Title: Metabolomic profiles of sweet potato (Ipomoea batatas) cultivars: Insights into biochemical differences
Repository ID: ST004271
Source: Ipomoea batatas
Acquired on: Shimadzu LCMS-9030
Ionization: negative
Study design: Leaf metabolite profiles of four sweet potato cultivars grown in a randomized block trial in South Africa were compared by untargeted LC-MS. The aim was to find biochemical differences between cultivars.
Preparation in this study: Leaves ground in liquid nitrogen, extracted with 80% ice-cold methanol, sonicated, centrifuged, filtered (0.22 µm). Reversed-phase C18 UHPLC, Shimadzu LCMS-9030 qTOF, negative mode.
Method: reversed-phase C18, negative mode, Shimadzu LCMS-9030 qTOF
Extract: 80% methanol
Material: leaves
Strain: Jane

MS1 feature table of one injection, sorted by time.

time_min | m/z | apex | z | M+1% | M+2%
6.63 | 560.5288 | 3.0e3 | - | - | -
6.63 | 560.0574 | 3.0e3 | - | - | -
6.63 | 560.6421 | 2.6e3 | - | - | -
6.63 | 559.8802 | 2.5e3 | - | - | -
6.63 | 562.9148 | 1.3e3 | - | - | -
6.63 | 562.4993 | 1.2e3 | - | - | -
6.63 | 661.2392 | 1.1e3 | - | - | -
6.63 | 560.5874 | 2.8e3 | 3 | 117 | -
6.63 | 560.2250 | 2.5e3 | - | - | -
6.63 | 560.7813 | 2.4e3 | - | - | -
6.63 | 551.4032 | 1.8e3 | - | - | -
6.63 | 561.9244 | 1.6e3 | - | - | -
6.63 | 560.6679 | 1.5e3 | - | - | -
6.63 | 612.2288 | 1.3e3 | - | - | -
6.63 | 561.0042 | 3.6e3 | 1 | 50 | -
6.63 | 561.0690 | 2.8e3 | - | - | -
6.63 | 561.8453 | 1.5e3 | - | - | -
6.63 | 551.4359 | 1.5e3 | - | - | -
6.64 | 560.0041 | 3.0e3 | 2 | 91 | -
6.64 | 596.2308 | 2.0e3 | 1 | 38 | -
6.64 | 561.9760 | 2.0e3 | - | - | -
6.64 | 561.8958 | 1.5e3 | - | - | -
6.64 | 608.2285 | 1.2e3 | - | - | -
6.64 | 560.5568 | 2.9e3 | 3 | 153 | -
6.64 | 560.7538 | 2.5e3 | - | - | -
6.64 | 559.7248 | 2.3e3 | - | - | -
6.64 | 277.1519 | 1.7e3 | - | - | -
6.64 | 249.1495 | 1.6e3 | - | - | -
6.64 | 723.5111 | 1.4e3 | - | - | -
6.64 | 643.2668 | 1.2e3 | - | - | -
6.64 | 604.3426 | 1.2e3 | - | - | -
6.64 | 559.8711 | 2.9e3 | - | - | -
6.64 | 562.9516 | 1.3e3 | - | - | -
6.64 | 562.5823 | 1.1e3 | - | - | -
6.64 | 570.2828 | 1.1e3 | - | - | -
6.64 | 562.1054 | 1.0e3 | - | - | -
6.65 | 503.2976 | 3.3e3 | - | - | -
6.65 | 560.2601 | 1.8e3 | - | - | -
6.65 | 561.9463 | 1.6e3 | - | - | -
6.65 | 560.3990 | 1.2e3 | - | - | -
6.65 | 560.0835 | 3.4e3 | - | - | -
6.65 | 561.5834 | 1.3e3 | - | - | -
6.66 | 559.9507 | 1.8e3 | - | - | -
6.66 | 563.1063 | 1.0e3 | - | - | -
6.66 | 627.3011 | 2.8e3 | 1 | 35 | -
6.66 | 559.9701 | 1.5e3 | - | - | -
6.66 | 325.2175 | 1.1e3 | - | - | -
6.66 | 561.7808 | 8.9e2 | - | - | -
6.66 | 560.8693 | 2.9e3 | - | - | -
6.66 | 559.8997 | 2.1e3 | - | - | -
6.66 | 561.1716 | 1.7e3 | - | - | -
6.66 | 724.5515 | 1.1e3 | - | - | -
6.66 | 566.3286 | 1.1e3 | - | - | -
6.67 | 811.4692 | 1.3e3 | 1 | 52 | -
6.67 | 560.0218 | 1.2e3 | - | - | -
6.67 | 775.3544 | 2.3e3 | 1 | 45 | -
6.67 | 577.3833 | 1.3e3 | - | - | -
6.67 | 578.1544 | 2.8e3 | - | - | -
6.67 | 724.5121 | 1.2e3 | - | - | -
6.67 | 559.7577 | 9.5e2 | - | - | -
6.68 | 577.5296 | 1.6e3 | - | - | -
6.68 | 549.4376 | 1.2e3 | - | - | -
6.69 | 559.7114 | 1.2e3 | - | - | -
6.69 | 807.5272 | 1.0e3 | - | - | -
6.69 | 577.7242 | 1.7e3 | - | - | -
6.69 | 298.1567 | 1.3e3 | - | - | -
6.69 | 560.1790 | 1.3e3 | - | - | -
6.70 | 635.2307 | 3.1e3 | 1 | 42 | -
6.70 | 593.4106 | 2.4e3 | - | - | -
6.70 | 560.4375 | 2.3e3 | - | - | -
6.70 | 560.1258 | 1.2e3 | - | - | -
6.70 | 725.2012 | 1.0e3 | - | - | -
6.70 | 614.2885 | 9.4e2 | - | - | -
6.70 | 559.8294 | 9.4e2 | - | - | -
6.70 | 561.2032 | 1.0e3 | - | - | -
6.70 | 560.2103 | 9.8e2 | - | - | -
6.70 | 560.2629 | 9.2e2 | - | - | -
6.70 | 648.2623 | 2.2e3 | 1 | 46 | -
6.70 | 579.7723 | 1.2e3 | - | - | -
6.71 | 581.5521 | 9.8e2 | - | - | -
6.72 | 293.2124 | 1.7e3 | - | - | -
6.72 | 579.8729 | 2.0e3 | - | - | -
6.72 | 593.3925 | 1.3e3 | - | - | -
6.73 | 579.3910 | 3.2e3 | - | - | -
6.73 | 579.3587 | 2.0e3 | - | - | -
6.73 | 579.5090 | 1.9e3 | - | - | -
6.73 | 597.2897 | 1.8e3 | 1 | 36 | -
6.73 | 559.4273 | 1.3e3 | - | - | -
6.73 | 580.0034 | 2.2e3 | - | - | -
6.73 | 578.6199 | 3.3e3 | 1 | 37 | -
6.73 | 580.0620 | 2.2e3 | - | - | -
6.73 | 576.9330 | 1.6e3 | - | - | -
6.73 | 562.4482 | 1.3e3 | - | - | -
6.73 | 581.0928 | 9.9e2 | - | - | -
6.74 | 582.2800 | 1.3e3 | - | - | -
6.74 | 579.7393 | 1.2e3 | - | - | -
6.74 | 579.8424 | 3.4e3 | - | - | -
6.74 | 579.4421 | 3.1e3 | - | - | -
6.74 | 693.1992 | 2.0e3 | - | - | -
6.74 | 580.5114 | 1.5e3 | - | - | -
6.74 | 580.8936 | 1.4e3 | 2 | 54 | -
6.74 | 574.9484 | 1.1e3 | - | - | -
6.74 | 654.3805 | 1.0e3 | - | - | -
6.74 | 594.3865 | 9.3e2 | - | - | -
6.75 | 579.1572 | 3.6e3 | - | - | -
6.75 | 578.7017 | 3.3e3 | - | - | -
6.75 | 579.8608 | 2.5e3 | 2 | 62 | -
6.75 | 579.5745 | 1.9e3 | - | - | -
6.75 | 630.2304 | 1.2e3 | - | - | -
6.75 | 478.2861 | 1.1e3 | - | - | -
6.75 | 725.2024 | 1.0e3 | - | - | -
6.75 | 579.4745 | 2.2e3 | 2 | 106 | -
6.75 | 594.4193 | 1.5e3 | - | - | -
6.75 | 576.8954 | 1.1e3 | - | - | -
6.75 | 694.2013 | 1.0e3 | - | - | -
6.75 | 574.5721 | 8.9e2 | 3 | 69 | -
6.76 | 629.2284 | 2.7e3 | - | - | -
6.76 | 531.3090 | 1.7e3 | - | - | -
6.76 | 579.9414 | 2.3e3 | - | - | -
6.76 | 577.6075 | 2.3e3 | - | - | -
6.76 | 771.3136 | 1.6e3 | 1 | 49 | -
6.76 | 681.1926 | 1.3e3 | - | - | -
6.76 | 578.5628 | 3.1e3 | - | - | -
6.76 | 134.8943 | 2.9e3 | - | - | -
6.76 | 579.8865 | 2.1e3 | - | - | -
6.76 | 580.9750 | 1.6e3 | - | - | -
6.76 | 576.9512 | 1.0e3 | - | - | -
6.77 | 579.9138 | 2.3e3 | - | - | -
6.77 | 747.1829 | 9.7e2 | - | - | -
6.77 | 691.3523 | 9.0e2 | - | - | -
6.77 | 578.6462 | 2.3e3 | 1 | 38 | -
6.77 | 578.4772 | 2.7e3 | - | - | -
6.77 | 136.8914 | 1.2e3 | - | - | -
6.77 | 645.4085 | 9.5e2 | - | - | -
6.78 | 577.6263 | 3.3e3 | - | - | -
6.78 | 574.8467 | 1.1e3 | - | - | -
6.78 | 579.8467 | 1.9e3 | - | - | -
6.78 | 581.9302 | 9.4e2 | - | - | -
6.78 | 581.5121 | 8.9e2 | 3 | 58 | -
6.79 | 662.2574 | 1.5e3 | - | - | -
6.79 | 574.7818 | 1.4e3 | - | - | -
6.79 | 579.8010 | 1.9e3 | 3 | 77 | -
6.79 | 562.4456 | 1.5e3 | - | - | -
6.79 | 732.2067 | 1.2e3 | - | - | -
6.79 | 580.5832 | 1.1e3 | - | - | -
6.79 | 733.2004 | 1.1e3 | - | - | -
6.79 | 559.4446 | 1.1e3 | - | - | -
6.79 | 200.8587 | 1.1e3 | - | - | -
6.80 | 576.1337 | 1.0e3 | - | - | -
6.80 | 579.9046 | 3.4e3 | - | - | -
6.80 | 579.8355 | 2.5e3 | - | - | -
6.80 | 661.2617 | 3.4e3 | - | - | -
6.80 | 576.9376 | 1.4e3 | - | - | -
6.80 | 576.7402 | 1.3e3 | - | - | -
6.80 | 580.9524 | 1.1e3 | - | - | -
6.81 | 575.2229 | 1.4e3 | - | - | -
6.81 | 562.4640 | 1.0e3 | - | - | -
6.82 | 576.8902 | 1.1e3 | - | - | -
6.82 | 781.2327 | 1.1e3 | - | - | -
6.82 | 579.2139 | 2.5e3 | - | - | -
6.82 | 719.1948 | 1.2e3 | - | - | -
6.82 | 697.2286 | 2.1e3 | - | - | -
6.82 | 574.9893 | 1.1e3 | - | - | -
6.83 | 561.4610 | 1.7e3 | - | - | -
6.83 | 645.3939 | 1.5e3 | - | - | -
6.83 | 637.2266 | 1.3e3 | - | - | -
6.83 | 579.0539 | 3.4e3 | - | - | -
6.83 | 731.2040 | 2.8e3 | - | - | -
6.83 | 578.7617 | 2.7e3 | 3 | 131 | -
6.83 | 594.4204 | 9.1e2 | - | - | -
6.84 | 714.2482 | 1.7e3 | - | - | -
6.84 | 576.9887 | 1.5e3 | - | - | -
6.84 | 580.5477 | 1.3e3 | - | - | -
6.84 | 717.1882 | 3.3e3 | 1 | 64 | -
6.84 | 578.5893 | 2.5e3 | - | - | -
6.84 | 581.0316 | 1.3e3 | - | - | -
6.84 | 348.2545 | 1.1e3 | - | - | -
6.84 | 555.2716 | 1.0e3 | - | - | -
6.84 | 580.3983 | 2.0e3 | - | - | -
6.85 | 576.9727 | 1.9e3 | - | - | -
6.85 | 578.5336 | 3.2e3 | - | - | -
6.85 | 579.5423 | 2.4e3 | - | - | -
6.85 | 576.9406 | 2.0e3 | - | - | -
6.85 | 581.0022 | 1.6e3 | - | - | -
6.85 | 574.6921 | 1.5e3 | - | - | -
6.85 | 579.7710 | 1.4e3 | - | - | -
6.85 | 581.1530 | 8.9e2 | - | - | -
6.86 | 578.5052 | 3.4e3 | - | - | -
6.86 | 578.7329 | 3.2e3 | - | - | -
6.86 | 578.6725 | 1.9e3 | - | - | -
6.86 | 299.2594 | 1.5e3 | - | - | -
6.86 | 579.7058 | 1.5e3 | - | - | -
6.86 | 581.0609 | 1.1e3 | - | - | -
6.86 | 580.9267 | 1.4e3 | - | - | -
6.86 | 604.2353 | 1.3e3 | - | - | -
6.86 | 574.9675 | 1.0e3 | - | - | -
6.86 | 576.8515 | 8.8e2 | - | - | -
6.86 | 580.0314 | 1.9e3 | - | - | -
6.86 | 580.1995 | 1.0e3 | - | - | -
6.86 | 579.6531 | 9.4e2 | - | - | -
6.87 | 580.0981 | 2.8e3 | - | - | -
6.87 | 771.3129 | 2.4e3 | - | - | -
6.87 | 575.2542 | 1.1e3 | - | - | -
6.87 | 653.3768 | 3.5e3 | - | - | -
6.87 | 576.3316 | 2.1e3 | - | - | -
6.87 | 767.3694 | 1.2e3 | - | - | -
6.87 | 580.1679 | 1.1e3 | - | - | -
6.88 | 629.2280 | 1.6e3 | - | - | -
6.88 | 689.3536 | 3.0e3 | - | - | -
6.88 | 579.8429 | 2.4e3 | - | - | -
6.89 | 772.3154 | 1.1e3 | - | - | -
6.89 | 787.3328 | 1.1e3 | - | - | -
6.89 | 577.8651 | 3.1e3 | - | - | -
6.89 | 544.2660 | 2.9e3 | - | - | -
6.89 | 577.9382 | 2.1e3 | - | - | -
6.89 | 597.2910 | 1.8e3 | 1 | 31 | -
6.89 | 691.3523 | 1.2e3 | - | - | -
6.90 | 579.8752 | 1.9e3 | - | - | -
6.90 | 574.2617 | 1.2e3 | - | - | -
6.90 | 786.3313 | 2.4e3 | - | - | -
6.90 | 504.2458 | 1.7e3 | - | - | -
6.90 | 578.9604 | 2.9e3 | - | - | -
6.90 | 577.8480 | 1.6e3 | - | - | -
6.90 | 654.3803 | 1.4e3 | - | - | -
6.90 | 630.2278 | 9.9e2 | - | - | -
6.91 | 578.0051 | 1.9e3 | - | - | -
6.91 | 578.3935 | 3.0e3 | - | - | -
6.91 | 605.2319 | 1.4e3 | - | - | -
6.91 | 690.3572 | 1.3e3 | - | - | -
6.92 | 577.5201 | 2.7e3 | - | - | -
6.92 | 565.2698 | 1.8e3 | - | - | -
6.92 | 995.6116 | 1.1e3 | - | - | -
6.93 | 594.3966 | 9.6e2 | - | - | -
6.93 | 577.9903 | 2.0e3 | - | - | -
6.93 | 574.2543 | 9.4e2 | - | - | -
6.93 | 577.5490 | 2.6e3 | - | - | -
6.93 | 542.2513 | 2.4e3 | - | - | -
6.94 | 279.1638 | 2.1e3 | - | - | -
6.94 | 573.2925 | 1.6e3 | - | - | -
6.94 | 580.1353 | 1.2e3 | - | - | -
6.94 | 573.2458 | 8.9e2 | - | - | -
6.94 | 596.2830 | 1.3e3 | - | - | -
6.94 | 594.4194 | 1.3e3 | - | - | -
6.94 | 506.2615 | 2.8e3 | - | - | -
6.94 | 577.7231 | 1.6e3 | - | - | -
6.94 | 615.2491 | 9.1e2 | - | - | -
6.95 | 864.3916 | 1.9e3 | 1 | 38 | -
6.95 | 578.0954 | 1.7e3 | - | - | -
6.95 | 579.8352 | 1.4e3 | - | - | -
6.95 | 474.3658 | 8.9e2 | - | - | -
6.96 | 578.3731 | 2.1e3 | - | - | -
6.96 | 577.5135 | 1.7e3 | - | - | -
6.96 | 553.2987 | 1.5e3 | - | - | -
6.96 | 515.3237 | 1.8e3 | - | - | -
6.96 | 578.3782 | 1.5e3 | - | - | -
6.96 | 564.4483 | 1.0e3 | - | - | -
6.97 | 577.8878 | 2.2e3 | - | - | -
6.97 | 578.5538 | 1.9e3 | - | - | -
6.97 | 564.4847 | 1.2e3 | - | - | -
6.97 | 431.3513 | 1.1e3 | - | - | -
6.97 | 577.6756 | 1.1e3 | - | - | -
6.97 | 648.2775 | 1.4e3 | - | - | -
6.97 | 561.4473 | 1.4e3 | - | - | -
6.98 | 577.5238 | 2.0e3 | - | - | -
6.98 | 613.3009 | 9.4e2 | - | - | -
6.98 | 515.2002 | 1.6e3 | 2 | 60 | -
6.98 | 431.3322 | 1.4e3 | - | - | -
6.98 | 279.2330 | 1.4e3 | - | - | -
6.98 | 593.1359 | 1.3e3 | - | - | -
6.98 | 578.4686 | 1.2e3 | - | - | -
6.98 | 593.4240 | 2.8e3 | - | - | -
6.98 | 578.1274 | 2.4e3 | - | - | -
6.98 | 621.2487 | 9.1e2 | - | - | -
6.99 | 552.3027 | 1.9e3 | - | - | -
6.99 | 578.1767 | 2.0e3 | - | - | -
6.99 | 572.2976 | 1.4e3 | - | - | -
6.99 | 594.4090 | 1.0e3 | - | - | -
7.00 | 577.8762 | 1.4e3 | - | - | -
7.00 | 554.2738 | 2.4e3 | - | - | -
7.00 | 578.5661 | 1.1e3 | - | - | -
7.00 | 577.6459 | 9.6e2 | - | - | -
7.01 | 661.2623 | 3.3e3 | 1 | 40 | -
7.01 | 577.5019 | 1.2e3 | - | - | -
7.01 | 531.1462 | 1.2e3 | 1 | 37 | -
7.01 | 604.2362 | 1.4e3 | - | - | -
7.01 | 561.4662 | 1.1e3 | - | - | -
7.01 | 577.4144 | 3.4e3 | - | - | -
7.01 | 577.7647 | 9.3e2 | - | - | -
7.03 | 511.2089 | 1.6e3 | - | - | -
7.03 | 384.2765 | 1.1e3 | - | - | -
7.03 | 499.2085 | 2.5e3 | 1 | 32 | -
7.03 | 593.3905 | 9.1e2 | - | - | -
7.03 | 679.3931 | 9.3e2 | - | - | -
7.04 | 295.2279 | 2.3e3 | - | - | -
7.04 | 577.1131 | 2.1e3 | - | - | -
7.05 | 577.1296 | 1.8e3 | - | - | -
7.05 | 565.4736 | 1.7e3 | - | - | -
7.06 | 431.3481 | 9.9e2 | - | - | -
7.06 | 564.4753 | 2.9e3 | - | - | -
7.06 | 664.3845 | 1.3e3 | 1 | 50 | -
7.07 | 419.2207 | 2.0e3 | - | - | -
7.07 | 354.2039 | 1.4e3 | - | - | -
7.08 | 700.3095 | 1.5e3 | - | - | -
7.08 | 556.3012 | 2.3e3 | 1 | 35 | -
7.08 | 565.4606 | 1.4e3 | - | - | -
7.08 | 768.5241 | 1.0e3 | - | - | -
7.08 | 664.2575 | 1.0e3 | 1 | 62 | -
7.08 | 962.5549 | 9.3e2 | - | - | -
7.08 | 614.3226 | 9.1e2 | - | - | -
7.08 | 950.5542 | 1.4e3 | 1 | 70 | -
7.08 | 617.3057 | 1.0e3 | - | - | -
7.09 | 637.2641 | 3.2e3 | - | - | -
7.09 | 616.3025 | 2.8e3 | 1 | 34 | -
7.09 | 762.5300 | 2.2e3 | - | - | -
7.09 | 531.3179 | 2.0e3 | - | - | -
7.09 | 565.4437 | 8.8e2 | - | - | -
7.09 | 764.5283 | 3.0e3 | 1 | 23 | 74
7.09 | 704.2497 | 1.1e3 | - | - | -
7.09 | 760.5321 | 9.9e2 | - | - | -
7.10 | 700.3062 | 1.2e3 | - | - | -
7.10 | 638.2647 | 1.1e3 | - | - | -
7.10 | 622.2900 | 1.0e3 | - | - | -
7.10 | 701.3559 | 1.7e3 | 1 | 48 | -
7.10 | 555.3061 | 2.0e3 | - | - | -
7.10 | 565.4726 | 1.6e3 | - | - | -
7.10 | 519.2725 | 1.1e3 | - | - | -
7.11 | 565.4950 | 9.8e2 | - | - | -
7.12 | 527.3004 | 1.3e3 | - | - | -
7.12 | 830.5023 | 1.6e3 | - | - | -
7.12 | 564.4555 | 1.2e3 | - | - | -
7.13 | 520.3952 | 9.5e2 | - | - | -
7.13 | 562.3203 | 1.8e3 | - | - | -
7.13 | 275.1686 | 1.3e3 | - | - | -
7.13 | 564.4725 | 2.7e3 | - | - | -
7.14 | 538.3321 | 2.4e3 | - | - | -
7.14 | 621.2372 | 1.3e3 | - | - | -
7.14 | 443.3483 | 1.2e3 | - | - | -
7.17 | 375.1852 | 2.0e3 | 1 | 38 | -
7.17 | 580.1085 | 1.3e3 | - | - | -
7.18 | 595.5466 | 1.4e3 | - | - | -
7.18 | 597.0367 | 9.4e2 | - | - | -
7.19 | 598.2986 | 2.0e3 | - | - | -
7.19 | 313.1675 | 2.0e3 | - | - | -
7.19 | 595.9892 | 9.4e2 | - | - | -
7.19 | 596.1296 | 1.0e3 | - | - | -
7.20 | 582.2892 | 3.1e3 | - | - | -
7.20 | 695.2154 | 1.8e3 | 1 | 54 | 59
7.20 | 596.5229 | 1.1e3 | - | - | -
7.20 | 595.8169 | 1.1e3 | - | - | -
7.20 | 580.2069 | 1.2e3 | - | - | -
7.20 | 595.5583 | 1.2e3 | - | - | -
7.20 | 869.3754 | 1.1e3 | 1 | 52 | -
7.20 | 580.1357 | 9.0e2 | - | - | -
7.20 | 581.4376 | 1.0e3 | - | - | -
7.21 | 735.2088 | 1.1e3 | - | - | -
7.21 | 719.2030 | 1.0e3 | - | - | -
7.21 | 699.2448 | 1.0e3 | - | - | -
7.21 | 596.2213 | 9.8e2 | - | - | -
7.21 | 595.9557 | 9.7e2 | - | - | -
7.21 | 596.4400 | 2.7e3 | - | - | -
7.21 | 649.2759 | 1.0e3 | - | - | -
7.21 | 595.5234 | 9.4e2 | - | - | -
7.21 | 731.2651 | 1.4e3 | - | - | -
7.22 | 580.1819 | 1.2e3 | - | - | -
7.22 | 653.2487 | 1.0e3 | - | - | -
7.22 | 595.1575 | 1.5e3 | - | - | -
7.23 | 580.4631 | 1.0e3 | - | - | -
7.23 | 596.4509 | 2.5e3 | - | - | -
7.24 | 271.2279 | 1.6e3 | - | - | -
7.24 | 596.4650 | 1.0e3 | - | - | -
7.24 | 596.4090 | 1.3e3 | - | - | -
7.24 | 596.1825 | 1.2e3 | - | - | -
7.25 | 580.1458 | 1.1e3 | - | - | -
7.25 | 463.2474 | 1.3e3 | - | - | -
7.25 | 583.2868 | 1.0e3 | - | - | -
7.25 | 596.2459 | 8.8e2 | - | - | -
7.26 | 580.1942 | 1.1e3 | - | - | -
7.26 | 579.1446 | 3.4e3 | - | - | -
7.27 | 715.2576 | 2.1e3 | 1 | 44 | -
7.27 | 595.8053 | 8.8e2 | - | - | -
7.28 | 580.1381 | 1.6e3 | - | - | -
7.28 | 580.4408 | 1.5e3 | - | - | -
7.28 | 580.3998 | 1.5e3 | - | - | -
7.28 | 579.9765 | 1.2e3 | - | - | -
7.28 | 579.0767 | 1.0e3 | - | - | -
7.28 | 192.9284 | 1.0e3 | - | - | -
7.28 | 783.2459 | 9.4e2 | - | - | -
7.28 | 132.9230 | 2.2e3 | - | - | -
7.28 | 567.2858 | 1.3e3 | - | - | -
7.28 | 396.8911 | 1.2e3 | - | - | -
7.29 | 117.9280 | 1.6e3 | - | - | -
7.29 | 580.4178 | 2.6e3 | - | - | -
7.29 | 384.9355 | 1.6e3 | - | - | -
7.29 | 313.1644 | 1.0e3 | - | - | -
7.30 | 563.3446 | 2.6e3 | - | - | -
7.30 | 112.9852 | 2.6e3 | - | - | -
7.30 | 316.9482 | 1.8e3 | - | - | -
7.30 | 629.1115 | 1.7e3 | - | - | -
7.30 | 380.1496 | 9.7e2 | - | - | -
7.30 | 725.3560 | 9.4e2 | - | - | -
